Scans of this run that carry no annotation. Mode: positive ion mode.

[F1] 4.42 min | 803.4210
143.124 8
317.149 10
406.098 11
464.158 9
516.165 9
524.778 7
585.244 10
585.690 7
586.652 8
594.196 10
595.675 8
649.165 7
655.688 7
666.810 7
686.728 9
705.109 8
730.234 9
743.464 8
764.816 10
767.152 11
794.348 8
803.427 999

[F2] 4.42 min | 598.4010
185.172 129
207.062 241
207.072 174
228.164 313
252.834 250
299.164 138
311.182 999
311.196 311
337.219 339
339.067 156
340.157 254
376.179 160
379.051 192
384.187 134
437.323 321
451.172 160
497.185 156
536.013 196
537.098 138
557.169 174
562.275 281
581.242 207

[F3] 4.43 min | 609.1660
301.071 999
302.077 145
463.121 138
463.135 50
464.130 41

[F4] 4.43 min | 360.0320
106.069 437
107.008 701
111.079 406
121.029 731
125.093 447
137.020 478
138.090 396
149.022 999
150.035 589
189.100 427
190.025 498
204.982 874
213.007 731
236.170 619
268.214 508
278.145 558
278.183 518
279.134 437
291.052 518
302.223 528
316.063 579
335.049 396

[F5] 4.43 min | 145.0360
62.981 64
77.039 57
78.037 41
91.054 444
103.057 77
105.073 76
115.053 999
115.061 485
116.052 51
116.060 110
117.074 123
118.072 51
127.051 134
127.061 255
128.060 51
129.070 177
129.080 60
131.069 51
143.056 69

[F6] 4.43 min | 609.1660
301.073 999
302.074 161
463.124 292
464.123 58

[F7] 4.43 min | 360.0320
149.021 845
163.117 375
176.117 445
186.132 331
203.045 427
204.992 671
205.985 419
211.136 593
213.017 453
234.017 453
242.107 349
246.042 349
247.160 532
248.132 392
256.127 349
278.162 340
279.137 523
288.245 410
301.123 723
301.159 999
303.177 619
343.082 523

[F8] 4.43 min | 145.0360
91.055 871
101.038 56
103.054 54
105.005 48
105.072 422
115.053 979
115.060 999
116.054 46
116.064 121
117.070 339
117.077 167
118.070 128
127.055 489
128.062 212
129.068 265
129.076 288
130.068 74
130.075 175
130.082 196
131.049 50
131.072 88
143.069 65

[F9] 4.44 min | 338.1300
82.035 495
109.067 523
112.118 467
134.061 588
136.125 579
147.123 411
159.012 392
162.100 429
178.126 999
191.068 392
202.997 374
206.169 570
213.029 943
220.105 542
228.121 402
229.092 663
237.161 364
276.155 476
281.201 411
292.177 402
320.235 553
321.175 542

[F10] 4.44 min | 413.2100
103.037 999
103.083 573
110.071 536
114.090 475
123.049 560
133.084 817
153.057 999
175.113 524
176.041 804
195.085 633
196.163 475
212.224 646
214.115 463
237.111 475
250.037 500
265.130 475
306.164 500
368.211 512
378.311 828
378.322 646
395.176 597
396.322 751

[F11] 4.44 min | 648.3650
89.059 194
95.059 100
99.049 222
133.085 544
133.091 845
164.081 105
173.083 297
177.110 344
177.121 118
178.128 118
199.098 197
221.146 148
239.150 117
287.155 146
331.171 138
385.162 120
437.234 155
587.321 131
631.356 999
632.341 170
632.364 174
632.388 146

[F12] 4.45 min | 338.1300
74.065 360
78.041 424
97.070 416
112.110 686
112.117 999
126.128 360
147.089 368
147.116 560
151.114 752
158.110 432
161.102 368
192.086 448
211.073 488
233.114 384
236.123 400
252.094 456
256.166 456
266.115 392
297.172 552
302.185 384
320.229 772
321.224 376

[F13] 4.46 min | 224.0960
67.061 41
77.041 49
79.053 106
95.051 69
96.938 62
97.971 153
105.074 45
107.048 43
109.101 63
112.029 61
123.069 999
124.053 309
124.072 65
133.099 57
151.118 48
178.121 93

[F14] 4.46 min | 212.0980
83.089 88
84.042 107
84.048 589
88.953 168
92.050 80
108.025 100
112.041 999
112.115 146
113.013 71
124.117 74
126.093 80
127.059 74
129.066 185
129.960 71
130.051 892
138.098 117
141.972 71
149.026 114
149.033 74
153.073 71
183.073 74
183.083 123

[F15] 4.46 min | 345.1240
83.084 57
99.042 52
114.114 72
125.063 59
145.107 79
157.013 59
175.149 46
186.074 46
229.070 999
230.079 58
235.155 88
245.132 97
251.047 57
263.159 88
264.158 49
281.187 103
288.089 52
345.128 81

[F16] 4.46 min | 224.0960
91.053 94
95.050 71
97.972 371
105.064 145
107.050 102
109.098 69
109.103 155
109.111 110
115.070 130
119.097 129
123.068 999
123.078 168
124.045 92
124.054 302
124.063 102
133.103 68
135.058 75
137.086 61
141.941 85
165.091 150
167.074 62
179.107 77

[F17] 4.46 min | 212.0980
55.056 112
79.053 70
81.070 67
84.046 999
84.958 67
85.052 107
95.090 87
103.060 73
110.110 109
112.040 666
115.057 109
122.096 84
129.080 79
130.041 216
130.048 608
130.055 290
130.060 134
142.034 70
156.056 79
170.123 67
171.091 76
183.100 73

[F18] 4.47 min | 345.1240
121.037 46
126.053 41
145.094 90
162.096 80
167.044 45
189.050 57
191.112 98
198.024 58
214.126 45
217.022 94
229.069 999
230.067 42
236.154 43
245.124 41
251.043 53
255.149 40
256.114 60
264.158 94
310.235 45

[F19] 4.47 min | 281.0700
107.089 319
110.096 225
134.100 187
138.112 203
143.091 208
148.046 276
157.100 214
158.974 180
170.081 343
172.092 242
178.131 180
190.044 169
193.082 233
193.091 999
199.099 180
203.059 226
205.135 169
208.173 169
221.086 394
225.143 180
245.141 270
264.163 360

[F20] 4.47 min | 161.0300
51.030 42
77.037 466
77.042 346
78.044 71
105.037 999
105.069 173
106.032 115
106.071 42
107.052 42
115.055 186
115.063 75
118.080 44
119.067 41
119.086 130
128.064 41
135.109 47

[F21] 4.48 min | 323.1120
100.114 152
133.106 164
151.122 196
153.071 231
153.090 205
160.112 129
164.109 357
171.080 249
179.108 999
207.112 132
218.054 141
219.061 146
221.142 158
224.152 195
235.137 231
241.104 164
248.196 152
265.107 182
265.124 149
305.154 158
305.238 211
306.217 211

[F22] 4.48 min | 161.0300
76.874 45
77.040 779
77.046 142
78.044 51
89.047 47
91.050 67
91.055 86
93.074 72
103.054 160
104.059 84
105.035 999
105.073 100
106.044 72
109.000 49
115.054 250
116.052 47
116.062 270
117.076 87
120.079 42
127.051 85
129.075 59

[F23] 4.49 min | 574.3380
100.116 265
176.038 303
207.079 318
273.135 212
287.082 272
287.201 295
295.216 257
346.049 340
347.045 280
348.060 999
368.081 220
375.098 348
396.125 280
422.162 220
437.101 257
460.241 235
461.481 227
473.685 212
483.161 439
544.297 288
556.120 227
556.231 220

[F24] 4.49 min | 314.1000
112.111 420
112.116 492
114.092 121
132.082 105
133.107 180
135.122 113
139.052 177
145.019 157
154.124 548
154.133 151
161.067 103
172.136 999
175.079 124
189.054 152
196.091 177
232.107 269
232.148 110
233.060 121
233.072 210
254.211 526
254.228 352
293.137 126

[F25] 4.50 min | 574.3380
143.109 320
167.814 301
227.080 349
281.155 475
321.210 359
323.148 349
329.014 543
332.782 388
348.055 601
362.076 262
364.174 271
370.191 281
372.047 504
390.982 368
396.141 252
400.238 291
421.687 999
454.064 368
456.144 262
458.298 591
556.207 281
556.253 385

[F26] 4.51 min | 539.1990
107.088 521
156.150 436
221.117 479
293.183 422
311.078 408
316.053 450
323.147 380
325.132 450
332.080 464
341.249 999
342.152 577
346.829 380
359.191 436
365.134 380
398.004 408
399.168 422
411.158 464
480.202 577
497.225 577
504.310 619
507.675 689
522.243 830

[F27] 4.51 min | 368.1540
93.077 147
102.054 142
125.103 129
139.083 133
144.106 168
154.125 166
168.091 120
169.087 160
202.060 218
215.144 155
254.212 126
268.100 210
269.116 142
273.158 166
286.111 999
287.107 176
297.278 129
308.245 134
311.190 181
312.156 187
351.239 137
368.156 181

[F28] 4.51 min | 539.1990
87.102 386
142.066 546
172.107 506
205.017 533
231.032 559
259.169 493
287.170 426
299.092 426
306.163 546
308.034 586
310.171 693
312.103 506
339.130 600
377.228 546
392.168 493
404.284 493
477.232 679
520.191 999
521.254 533
522.075 453
523.184 440
531.250 546

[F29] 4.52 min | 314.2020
69.076 95
97.069 121
109.100 94
112.115 94
114.086 168
114.095 999
121.102 95
145.017 143
149.027 86
154.119 246
154.127 500
155.134 200
161.066 130
172.133 822
173.138 221
183.084 278
189.042 97
196.087 168
218.113 95
232.151 191
233.076 338
254.208 556

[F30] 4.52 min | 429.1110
156.146 72
157.046 87
157.055 100
179.032 50
179.038 129
215.054 999
215.094 251
237.078 54
249.009 47
255.080 92
325.090 106

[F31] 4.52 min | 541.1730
120.080 366
120.087 229
122.030 115
133.094 170
146.055 247
146.063 316
147.093 170
175.090 144
203.084 999
231.107 146
250.122 120
259.106 209
282.118 471
285.091 133
293.138 151
299.186 118
303.106 197
327.126 131
327.141 152
353.167 230
356.164 144
397.026 118

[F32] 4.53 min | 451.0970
151.055 124
154.124 155
173.097 121
173.995 121
174.146 239
207.065 276
219.016 146
233.052 134
237.066 210
237.078 999
245.072 230
251.090 180
290.146 137
305.133 177
313.262 130
336.121 202
343.178 127
351.021 143
360.154 174
377.210 146
389.098 140
397.273 118

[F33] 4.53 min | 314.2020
55.060 76
84.087 77
96.091 77
114.093 999
131.093 140
132.108 84
133.102 99
154.125 346
161.071 93
172.136 453
174.072 215
189.052 133
196.088 154
218.102 78
227.102 329
232.158 99
233.067 170
233.078 115
249.121 167
254.211 230
277.090 170
293.146 151

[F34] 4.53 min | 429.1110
157.049 68
157.056 48
179.034 69
215.053 999
215.091 204
215.103 87
216.062 67
237.075 105
255.083 83
271.146 44
325.094 116

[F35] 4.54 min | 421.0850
149.025 45
207.066 51
215.053 236
241.262 65
247.060 182
265.112 43
273.088 90
273.102 93
305.101 999
306.111 46
363.060 52
363.076 169

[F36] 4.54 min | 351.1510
70.071 474
101.066 827
112.074 454
129.027 999
137.089 494
141.029 545
163.079 636
164.104 615
193.082 790
205.131 525
213.113 595
265.082 484
269.154 484
275.190 626
277.107 474
293.089 565
293.144 696
307.167 535
311.181 918
333.136 503
333.172 969
334.172 908

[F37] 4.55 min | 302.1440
145.063 88
152.107 93
159.124 90
186.125 261
186.134 97
188.148 92
214.125 80
216.101 128
220.137 255
221.146 146
226.155 88
228.174 218
231.062 93
238.049 84
238.158 167
238.165 78
256.087 90
256.174 999
257.172 177
261.085 92
266.051 128
284.165 241

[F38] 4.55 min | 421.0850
149.026 65
215.054 306
247.059 97
273.093 120
274.098 49
305.101 999
306.105 95
331.113 60
331.130 79
345.065 48
363.070 199
364.076 41

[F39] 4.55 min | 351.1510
151.122 289
172.118 277
191.109 287
217.062 333
231.091 251
240.168 420
245.118 246
249.101 354
249.155 318
252.165 374
261.105 354
269.207 290
277.133 246
279.020 277
292.152 256
293.135 349
307.156 369
308.182 297
311.178 727
311.188 999
333.165 459
333.206 246

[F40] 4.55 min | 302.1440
123.078 161
143.079 105
145.073 145
146.077 145
160.082 210
165.069 155
171.999 145
173.136 108
184.102 155
186.043 207
188.145 220
200.088 102
214.128 276
220.134 645
221.094 218
221.152 194
229.187 138
238.083 171
254.158 105
256.175 999
261.111 108
266.167 200

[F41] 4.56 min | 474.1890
100.106 97
100.112 78
100.118 109
107.049 999
107.057 233
108.057 93
145.060 47
149.029 40
156.136 63
157.097 41
241.091 77
253.088 153
254.095 75
260.119 43
271.099 203
304.143 43
384.197 73

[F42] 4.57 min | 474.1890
98.102 145
100.114 460
107.047 999
107.053 862
108.053 195
130.130 90
147.064 122
177.092 83
179.113 87
192.160 138
211.076 90
253.089 133
254.183 96
271.097 398
298.744 96
343.135 85
355.192 117
380.164 92
395.201 101
417.126 87
417.311 133
474.189 96

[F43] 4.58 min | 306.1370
108.091 52
110.059 59
112.114 999
113.002 56
114.090 65
120.086 53
123.120 82
125.100 49
135.078 71
136.112 62
147.049 45
147.080 66
163.039 121
178.159 69
202.093 57
207.033 46
217.139 50
248.132 63
261.194 50
289.207 63
295.086 68
306.138 73

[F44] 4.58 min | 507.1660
96.041 178
96.047 284
120.083 150
123.051 182
124.041 528
132.085 148
138.043 158
146.064 561
174.149 158
203.080 192
239.101 172
241.100 276
243.117 281
265.088 301
269.093 999
270.097 152
282.111 269
308.108 212
326.110 144
432.182 158
463.304 156
507.164 136

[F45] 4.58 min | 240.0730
77.040 174
78.034 75
97.969 111
105.032 999
105.038 551
105.075 289
142.069 204
143.085 81
144.103 96
147.124 132
149.024 213
157.067 87
166.001 84
166.096 81
194.099 192
194.163 114
196.086 141
197.031 84
200.057 126
207.073 87
212.167 102
224.187 99

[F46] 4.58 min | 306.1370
83.087 257
100.114 78
112.110 681
112.116 999
113.118 140
124.058 116
124.936 47
126.124 45
150.133 41
174.095 58
175.041 44
179.093 77
190.134 49
192.068 50
207.114 41
207.163 108
225.076 69
225.171 52
227.192 46
261.135 70
261.206 58
265.105 41

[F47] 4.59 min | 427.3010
100.113 429
166.124 226
209.167 252
210.151 999
211.165 125
215.095 123
227.177 150
227.186 149
228.161 283
265.229 676
266.211 912
267.220 162
282.258 128
283.234 143
283.244 439
284.229 136
284.242 137
300.267 141
301.265 162
328.132 198
409.243 144
411.308 123

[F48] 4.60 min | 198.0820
53.002 70
83.086 163
85.001 67
97.975 81
98.022 196
99.009 999
104.051 84
107.049 84
107.087 90
109.985 67
111.973 84
115.058 146
116.028 288
116.038 385
116.977 359
121.098 73
129.081 104
161.104 171
166.073 98
167.146 95
182.103 70
183.107 123

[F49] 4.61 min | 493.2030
72.072 63
129.062 103
156.114 63
162.088 124
207.060 89
238.123 74
261.191 91
265.099 112
273.153 76
281.094 91
293.172 99
296.231 80
331.080 999
331.097 424
332.088 325
346.137 68
353.010 141
360.192 104
374.186 86
435.223 289
447.271 114
476.269 116

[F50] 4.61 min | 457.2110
89.060 553
123.090 567
140.111 621
150.103 715
161.043 607
165.101 688
172.104 540
174.157 877
185.079 999
186.139 553
192.160 972
195.123 972
208.165 638
215.051 540
216.122 607
322.186 661
323.121 553
332.684 958
375.210 742
383.179 648
396.220 553
439.280 688

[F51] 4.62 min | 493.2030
207.069 41
280.169 45
315.054 46
331.083 999
332.092 126
435.229 48

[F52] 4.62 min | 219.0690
93.080 73
105.063 44
105.068 48
109.069 48
115.053 42
119.072 52
120.081 999
129.072 49
137.106 119
138.093 67
142.012 40
145.098 45
163.044 55
174.105 75
176.075 108
187.123 54

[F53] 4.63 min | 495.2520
157.051 571
224.094 558
237.171 687
244.077 454
250.111 454
262.131 428
265.112 934
275.178 428
303.227 402
308.214 493
315.055 946
321.094 506
323.059 493
331.079 882
331.941 895
335.078 402
375.195 454
399.113 428
412.261 428
417.652 999
451.257 428
460.241 674

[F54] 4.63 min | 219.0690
92.060 43
93.072 70
107.095 48
108.072 47
110.106 84
120.080 999
120.087 409
121.064 47
121.082 44
121.092 52
128.061 42
137.110 151
137.119 171
145.067 72
178.026 44
201.042 47

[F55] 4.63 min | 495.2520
107.094 176
197.140 115
206.130 125
262.073 193
288.066 132
319.135 122
326.206 132
332.083 155
333.087 226
334.842 169
340.124 118
362.867 159
368.128 206
402.744 203
415.276 233
423.204 152
477.180 193
477.206 213
478.131 243
478.226 135
478.283 331
495.246 999

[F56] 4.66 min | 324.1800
143.029 52
262.216 68
278.213 999
279.215 90
279.226 65
306.266 52

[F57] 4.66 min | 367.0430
96.999 70
112.115 81
115.005 126
140.107 45
145.021 60
148.081 68
149.029 88
156.150 76
160.989 185
160.997 183
161.992 50
181.087 66
204.983 999
227.188 92
254.214 47
263.018 60
268.100 59
286.108 930
314.105 98
337.227 77
338.203 55
349.148 47

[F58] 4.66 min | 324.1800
95.052 42
101.060 81
111.047 42
112.114 51
137.078 54
186.117 75
187.121 52
197.137 41
198.095 45
247.141 50
256.020 41
270.199 55
278.214 999
279.212 61
288.163 48

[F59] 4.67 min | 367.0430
115.003 79
115.009 289
133.100 62
134.063 63
149.027 123
160.985 149
160.998 489
203.050 51
203.070 87
204.983 999
205.989 120
215.149 66
218.138 80
240.099 61
247.096 59
253.178 84
268.101 81
286.103 487
286.114 451
293.148 66
337.210 55
360.104 53

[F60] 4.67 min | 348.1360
83.087 224
97.002 139
106.062 152
117.064 129
117.075 152
124.079 139
160.078 129
162.089 156
175.087 200
199.136 196
202.106 129
207.153 166
221.144 220
221.181 210
234.118 152
249.167 220
261.147 129
277.160 152
289.151 379
291.123 999
307.117 142
313.245 146

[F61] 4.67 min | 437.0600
97.033 212
109.100 247
110.034 264
110.071 329
128.065 229
160.991 247
161.002 317
177.110 241
186.113 223
204.982 999
205.178 235
207.063 270
209.127 300
229.173 300
246.155 341
263.029 382
265.107 247
349.217 452
402.257 282
419.220 253
419.282 259
430.250 353

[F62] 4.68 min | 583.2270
149.025 65
184.141 76
196.085 100
248.092 56
265.115 67
302.071 60
305.102 999
313.104 62
344.313 64
398.295 56
412.046 49
422.081 53
441.171 71
444.081 111
465.689 75
483.325 51
484.185 82
503.280 55
543.142 51
543.644 55
549.196 53
566.319 78

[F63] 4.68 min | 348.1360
113.066 541
114.088 657
128.069 530
142.127 517
143.072 481
146.062 445
148.125 433
149.025 517
179.044 770
180.146 469
203.120 457
207.161 409
207.184 433
233.118 999
237.133 590
244.134 738
267.065 505
269.161 505
291.116 665
291.128 656
305.086 525
330.204 493

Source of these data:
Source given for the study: cover crops
Preparation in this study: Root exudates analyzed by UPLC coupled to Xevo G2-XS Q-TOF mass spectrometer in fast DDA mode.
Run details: material: root exudate
Project: CoverCrop RootExudates LCMS/MS DDA
Accession: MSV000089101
